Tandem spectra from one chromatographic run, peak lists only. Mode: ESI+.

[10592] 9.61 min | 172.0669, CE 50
56.0819 11
60.0565 60
77.0273 100
78.0366 18
107.0655 23
126.1008 17
154.0433 16

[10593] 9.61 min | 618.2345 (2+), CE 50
200.0226 27
235.6173 26
261.0882 100
460.1064 26
605.9816 31
764.3895 27

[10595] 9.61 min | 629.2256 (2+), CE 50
152.2366 72
154.9425 89
261.0865 100
658.9022 90
753.5250 91
760.6777 89

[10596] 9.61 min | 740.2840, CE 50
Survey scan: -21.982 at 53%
157.1339 8
247.7580 4
259.0244 4
261.0877 100
261.1226 4
262.0906 59
263.0848 47
264.0867 26
362.1867 4
384.3510 4

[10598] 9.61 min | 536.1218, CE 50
267.9737 6
296.0264 23
297.0216 75
298.0226 100
339.0452 5
536.1219 16

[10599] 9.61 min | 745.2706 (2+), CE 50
231.6138 14
261.0875 100
277.0607 40
1093.0814 16

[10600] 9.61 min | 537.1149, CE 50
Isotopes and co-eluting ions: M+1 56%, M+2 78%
268.9703 4
270.9848 4
284.8241 4
297.0236 29
298.0234 7
299.0170 100
340.0456 5
399.4918 4
537.1219 6

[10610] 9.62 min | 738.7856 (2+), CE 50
157.1337 3
261.0879 100
262.0909 36
263.0843 14

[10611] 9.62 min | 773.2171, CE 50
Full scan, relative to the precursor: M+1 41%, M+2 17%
295.0247 23
296.0247 28
297.0210 100
298.0232 68
366.1096 8
473.5570 7
535.1209 12
536.1241 29

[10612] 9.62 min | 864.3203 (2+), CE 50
261.0880 100
277.0622 63
284.1511 7
369.5198 6
375.5944 7
397.9243 6
499.1880 13
799.7834 7
1249.7959 8
1336.0699 7

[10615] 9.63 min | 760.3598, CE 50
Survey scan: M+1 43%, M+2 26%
239.1055 88
261.0886 31
283.0690 100
284.0730 52
289.0665 18
453.3107 18
670.6390 20

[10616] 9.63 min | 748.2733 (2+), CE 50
184.0693 59
261.0873 100
311.0909 56
417.3902 59
1117.7190 67
1406.3734 56

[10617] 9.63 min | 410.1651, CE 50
86.2583 16
98.8341 17
172.0676 19
239.1059 100
304.6156 18
318.7639 15

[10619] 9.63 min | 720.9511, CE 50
89.0620 24
245.1133 100
391.2794 23
483.2234 21
483.3307 26

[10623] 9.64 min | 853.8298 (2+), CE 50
195.3856 5
239.1062 100
240.1095 6
247.8935 4
268.4172 5
277.0608 62
515.1513 14
1549.9281 6

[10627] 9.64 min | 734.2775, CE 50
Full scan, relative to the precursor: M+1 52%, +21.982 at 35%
92.1038 6
131.1182 13
150.9240 6
239.1057 100
277.0532 56
295.0614 9
318.0791 8
515.1487 54
516.1606 7

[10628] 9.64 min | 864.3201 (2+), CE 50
189.3687 24
212.4448 23
228.4366 25
261.0885 100
277.0630 59
315.0205 24
377.6555 21
658.6827 22
1041.1648 23

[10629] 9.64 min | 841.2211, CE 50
92.3726 100
103.7235 89
116.2998 87
213.9696 98

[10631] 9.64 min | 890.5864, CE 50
110.0721 100
114.8445 83
221.1903 94
347.0792 98
442.0556 100

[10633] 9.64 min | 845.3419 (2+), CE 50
183.8098 9
205.0402 8
239.1062 100
261.0877 85
286.6482 9
499.1772 14
554.9651 10
875.1437 11
939.3631 9
1164.7644 9

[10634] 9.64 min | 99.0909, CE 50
49.1857 91
77.7345 100

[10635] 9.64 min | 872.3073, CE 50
92.6111 15
94.8669 13
137.2826 11
244.3259 12
277.0618 100
333.4160 13

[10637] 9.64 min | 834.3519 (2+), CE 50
152.0381 6
239.1062 100
240.1094 7
789.5182 6
817.2964 5

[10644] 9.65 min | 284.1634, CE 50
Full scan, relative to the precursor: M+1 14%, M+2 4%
68.0546 17
88.0756 15
132.1212 17
239.1079 17
240.1095 100
241.1029 79
278.9634 19

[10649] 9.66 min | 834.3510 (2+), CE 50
239.1063 100
240.1093 13
241.1009 7
255.6380 6
299.0134 6
306.8622 6
387.0782 6
608.2458 6
876.2773 6

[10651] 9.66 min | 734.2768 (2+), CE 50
228.4256 7
239.1064 100
274.9711 7
277.0527 67
295.0636 10
318.0777 8
515.1516 68
516.1523 16
825.0999 8
849.2698 7

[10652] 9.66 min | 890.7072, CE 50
114.5650 97
228.4318 100

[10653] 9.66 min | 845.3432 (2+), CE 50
239.1058 100
261.0878 91
426.4289 27

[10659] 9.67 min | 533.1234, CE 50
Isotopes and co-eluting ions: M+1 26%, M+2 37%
201.0172 2
234.9675 2
262.9981 2
264.9796 4
293.0097 5
295.0255 100
336.0522 6
533.1248 6

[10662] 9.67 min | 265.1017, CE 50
55.3700 6
66.8398 5
74.1584 4
95.3171 4
100.6145 6
114.0725 20
151.3897 6
247.0923 100
247.1192 4

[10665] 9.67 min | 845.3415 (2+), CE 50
239.1073 100
261.0895 81
262.0958 31

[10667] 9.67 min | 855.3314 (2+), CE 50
239.1057 100
240.1097 20
277.0611 43
872.7274 15

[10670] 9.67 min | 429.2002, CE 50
56.0877 75
73.7609 92
95.3100 100
119.4865 84
121.8712 71
173.7228 76
239.1073 93
288.5786 96

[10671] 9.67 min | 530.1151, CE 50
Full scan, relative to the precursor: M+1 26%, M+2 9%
95.9308 17
125.1074 18
157.1348 29
233.9762 16
258.7553 16
262.0078 54
263.0099 56
292.0182 23
293.0241 100
294.0264 20

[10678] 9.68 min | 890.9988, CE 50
101.0161 75
202.9001 100
315.3693 84
323.1675 85
354.7978 79
481.4315 94

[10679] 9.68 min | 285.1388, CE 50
74.0914 19
81.0314 20
239.1065 27
240.1085 100
241.1039 88

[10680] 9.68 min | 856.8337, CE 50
188.0845 25
200.9515 28
239.1066 40
261.0881 100

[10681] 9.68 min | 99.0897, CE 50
40.3487 100
58.1889 87

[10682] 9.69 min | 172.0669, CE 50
51.8716 20
60.0566 29
77.0273 100
90.0823 21
99.3967 20
109.3122 20

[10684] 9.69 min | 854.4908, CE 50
131.1179 16
239.1059 100
240.1087 13
258.0395 7
277.0603 45
279.0587 9
498.1532 8
616.1747 9
664.2629 7
755.1616 7

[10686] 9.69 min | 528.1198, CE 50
157.1332 76
260.0112 100
289.8576 66
488.2431 81
500.6121 68

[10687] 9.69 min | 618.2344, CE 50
136.9664 77
261.0869 100
304.7470 80
343.9501 78
352.2080 84
545.8771 91

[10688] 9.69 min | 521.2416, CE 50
64.3437 21
72.7774 18
138.6559 20
153.6227 21
198.3676 24
283.0700 100

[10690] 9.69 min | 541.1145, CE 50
105.0266 8
128.0954 13
131.8521 8
272.9709 18
301.0195 8
303.0166 100
541.1159 23

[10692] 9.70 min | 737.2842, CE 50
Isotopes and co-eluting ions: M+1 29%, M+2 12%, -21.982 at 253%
157.1334 4
261.0878 100

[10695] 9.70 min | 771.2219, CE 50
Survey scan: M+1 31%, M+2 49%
187.0376 1
201.0166 2
234.9685 2
262.9994 2
264.9784 4
265.0110 1
293.0091 6
295.0254 100
336.0516 5
533.1247 21

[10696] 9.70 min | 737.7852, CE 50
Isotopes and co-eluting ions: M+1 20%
157.1333 4
261.0878 100
262.0908 7

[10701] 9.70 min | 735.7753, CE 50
94.1032 17
131.1198 23
144.8145 19
145.8730 15
239.1059 100
261.2074 18
277.0533 55
515.1511 36

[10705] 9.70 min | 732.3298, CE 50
92.6748 83
101.2044 85
118.1352 84
226.5439 100

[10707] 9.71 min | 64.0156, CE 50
41.8838 87
43.3617 90
46.3662 89
46.9903 100
48.1323 91
53.9372 86
54.4240 91
57.6892 86
57.8220 89
58.8945 97

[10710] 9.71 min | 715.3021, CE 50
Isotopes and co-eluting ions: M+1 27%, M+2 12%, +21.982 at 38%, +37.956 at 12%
84.0806 1
88.0755 4
112.0993 2
128.0943 1
131.1178 10
152.0372 3
239.1058 100

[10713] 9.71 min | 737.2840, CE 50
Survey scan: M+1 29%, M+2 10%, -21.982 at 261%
84.0805 2
100.0754 1
157.1337 5
174.0186 1
261.0508 2
261.0877 100
262.0909 16
263.0844 38

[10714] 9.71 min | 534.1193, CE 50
264.9781 1
265.9790 3
293.0123 2
294.0101 3
295.0256 31
295.0672 2
296.0248 100
336.0543 1
337.0523 6
534.1194 7

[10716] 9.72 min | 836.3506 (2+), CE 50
154.1759 16
239.1067 100
240.1072 29
241.1028 28
284.8991 17
341.0779 18

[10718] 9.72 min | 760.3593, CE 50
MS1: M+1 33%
81.8370 20
239.1067 100
283.0703 29
405.4981 22

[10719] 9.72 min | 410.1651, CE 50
68.0125 26
131.1175 25
206.2610 22
239.1067 100

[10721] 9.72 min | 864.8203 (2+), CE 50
231.2426 9
261.0883 100
262.0898 12
269.3477 9
277.0617 71
283.2337 10
306.5302 8
499.1871 12
690.5547 10
1726.4277 10

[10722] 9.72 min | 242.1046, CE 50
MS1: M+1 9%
64.9108 35
70.0655 51
84.0807 52
88.0759 47
99.0920 49
112.0996 36
131.1182 100

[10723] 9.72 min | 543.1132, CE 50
128.0943 25
134.0044 10
305.0152 100
444.0481 12
543.1139 20

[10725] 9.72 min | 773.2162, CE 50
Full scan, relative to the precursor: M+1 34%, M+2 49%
119.8459 8
219.9089 9
235.2331 10
295.0201 13
297.0215 75
298.0234 24
299.0162 100
397.3603 10
537.1212 37

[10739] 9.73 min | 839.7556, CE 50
94.9186 100
119.0890 94
121.1109 93
136.9686 88
264.0732 98

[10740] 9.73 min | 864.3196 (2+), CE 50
234.1268 17
249.0863 17
261.0880 100
277.0628 66
491.7633 15

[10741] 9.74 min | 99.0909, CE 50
42.9880 79
43.0130 75
48.0176 81
58.0337 92
60.0692 78
71.0597 100
81.8944 87
86.0253 82
90.0708 86
94.8557 83

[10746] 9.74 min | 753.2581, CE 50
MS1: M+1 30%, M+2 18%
277.0615 100
295.0638 2
318.0795 2
515.1522 9
556.5111 1

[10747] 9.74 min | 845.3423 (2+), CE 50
175.5661 12
228.0802 11
239.1060 100
246.7095 11
261.0887 89
355.9620 11
360.0768 10
435.7200 10
499.1871 23
1294.1923 11

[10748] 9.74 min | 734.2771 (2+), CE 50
168.6350 6
177.9914 5
239.1060 100
277.0532 62
295.0632 13
318.0776 8
515.1499 66
516.1550 8

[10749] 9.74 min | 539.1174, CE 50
97.0759 4
128.0944 7
189.0014 4
270.9738 9
299.0077 6
300.0237 4
300.9788 7
301.0193 100
342.0441 4
539.1158 16

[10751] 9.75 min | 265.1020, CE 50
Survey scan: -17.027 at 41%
56.1820 4
60.1073 4
69.5829 4
70.0649 5
73.8685 5
114.0724 15
247.0917 100
254.4487 4

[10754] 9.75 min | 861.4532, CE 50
228.4229 99
448.0608 95
615.4052 100

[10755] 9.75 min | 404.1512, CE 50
94.1294 20
129.0642 16
150.1811 15
239.1062 100

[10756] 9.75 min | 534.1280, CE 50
235.9662 3
264.9781 2
265.9781 2
293.0095 2
294.0115 4
295.0254 35
296.0247 100
336.0517 2
337.0504 8
534.1226 9

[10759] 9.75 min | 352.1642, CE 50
114.0665 100
131.8467 54
225.0244 48
239.1064 96
246.9605 46

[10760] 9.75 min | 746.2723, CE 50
88.8633 29
182.4513 36
228.4314 39
261.0883 100
277.0622 43
291.5312 32

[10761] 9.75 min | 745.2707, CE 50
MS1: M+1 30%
261.0891 100
277.0625 26
434.7562 30
436.1572 19
485.5908 21
556.8552 22
574.3824 21

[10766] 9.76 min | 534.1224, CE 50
235.9671 3
264.9797 2
265.9793 3
293.0092 2
294.0078 5
295.0256 34
296.0246 100
336.0536 2
337.0511 7
534.1230 9

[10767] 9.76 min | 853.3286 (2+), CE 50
161.4552 6
239.1058 100
277.0600 54
515.1522 16
757.2871 6

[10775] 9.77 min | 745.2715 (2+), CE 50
183.0535 18
246.0950 18
261.0884 100
277.0617 49
330.1334 21
1175.5558 22

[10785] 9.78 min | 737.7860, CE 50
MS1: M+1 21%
157.1334 4
261.0878 100
262.0907 5

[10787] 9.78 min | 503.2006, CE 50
94.8918 5
114.0725 6
143.0781 5
167.0453 5
239.1057 36
240.8771 6
246.0959 6
247.0919 100
263.0847 11
265.1026 14

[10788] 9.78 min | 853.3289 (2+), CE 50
170.0648 30
220.5410 23
239.1069 100
277.0609 60
1280.3768 25

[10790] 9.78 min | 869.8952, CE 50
98.5379 100
98.7704 86
127.7763 91
219.6903 94
288.5649 93
384.8404 84
836.5546 86

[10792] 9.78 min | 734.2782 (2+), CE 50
151.0125 38
155.5873 36
165.5519 45
227.7608 53
239.1059 79
277.0522 100
356.3694 44

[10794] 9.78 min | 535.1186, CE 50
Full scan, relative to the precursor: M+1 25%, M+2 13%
127.1235 17
270.0097 21
299.0188 44
300.0201 100

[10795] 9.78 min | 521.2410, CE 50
242.8060 6
261.0881 8
283.0697 100
351.0552 7
403.4589 7

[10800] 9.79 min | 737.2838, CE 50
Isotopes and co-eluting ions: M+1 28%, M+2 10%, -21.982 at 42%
157.1335 4
261.0877 100

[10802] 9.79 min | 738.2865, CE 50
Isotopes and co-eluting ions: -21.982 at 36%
157.1330 4
158.1370 2
174.0193 2
261.0878 100
262.0908 43

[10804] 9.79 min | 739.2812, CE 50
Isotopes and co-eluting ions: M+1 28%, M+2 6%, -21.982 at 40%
84.0807 2
100.0755 2
131.1179 2
157.1339 6
261.0512 1
261.0614 2
261.0877 100
262.0908 15
263.0844 39
309.6978 1

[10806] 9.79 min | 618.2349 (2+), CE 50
129.4233 44
156.1151 37
157.3114 40
216.6263 42
261.0878 100
352.4223 42

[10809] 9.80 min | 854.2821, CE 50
163.8418 74
198.5682 68
201.3740 81
228.4275 100
616.1697 85

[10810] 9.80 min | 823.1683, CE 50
137.4354 57
138.2014 66
177.3102 63
202.5746 65
228.4295 100
290.4113 68
296.5651 56
342.8911 67
793.6456 73

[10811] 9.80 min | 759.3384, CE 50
100.1142 2
239.1053 3
261.0886 9
283.0290 3
283.0405 2
283.0697 100
283.1105 3

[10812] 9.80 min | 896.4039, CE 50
154.5900 57
228.4212 100
359.8478 60
494.6808 88

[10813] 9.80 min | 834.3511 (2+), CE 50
169.4868 95
228.4184 94
246.8700 100
255.1789 85
1625.3115 97

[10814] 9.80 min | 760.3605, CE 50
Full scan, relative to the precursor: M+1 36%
116.0250 9
239.1056 25
261.0863 21
283.0692 100
284.0721 52
477.4612 9

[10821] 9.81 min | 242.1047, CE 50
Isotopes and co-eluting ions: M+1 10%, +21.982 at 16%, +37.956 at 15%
69.9146 8
88.0757 13
113.1041 7
122.0509 6
127.9219 6
131.1171 7
132.1216 23
154.0359 6
198.2293 7
242.1057 100

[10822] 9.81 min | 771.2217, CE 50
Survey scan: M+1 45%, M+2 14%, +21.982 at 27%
159.0358 22
295.0252 100
648.1737 20
700.5529 17

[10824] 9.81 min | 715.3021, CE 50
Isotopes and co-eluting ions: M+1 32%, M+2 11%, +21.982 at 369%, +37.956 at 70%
169.1366 63
239.1084 100

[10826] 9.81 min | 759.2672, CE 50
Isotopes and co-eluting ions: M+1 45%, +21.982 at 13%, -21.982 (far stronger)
261.0876 9
283.0699 100
376.0053 3

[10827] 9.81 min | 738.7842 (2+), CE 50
175.8024 4
180.5994 4
260.7195 4
261.0880 100
262.0905 37
263.0849 15
275.2878 5
459.9277 5

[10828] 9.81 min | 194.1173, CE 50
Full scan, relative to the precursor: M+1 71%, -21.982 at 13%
58.0651 32
107.0492 27
135.0439 100
194.1167 60

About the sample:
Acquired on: Thermo Orbitrap Exploris 240
This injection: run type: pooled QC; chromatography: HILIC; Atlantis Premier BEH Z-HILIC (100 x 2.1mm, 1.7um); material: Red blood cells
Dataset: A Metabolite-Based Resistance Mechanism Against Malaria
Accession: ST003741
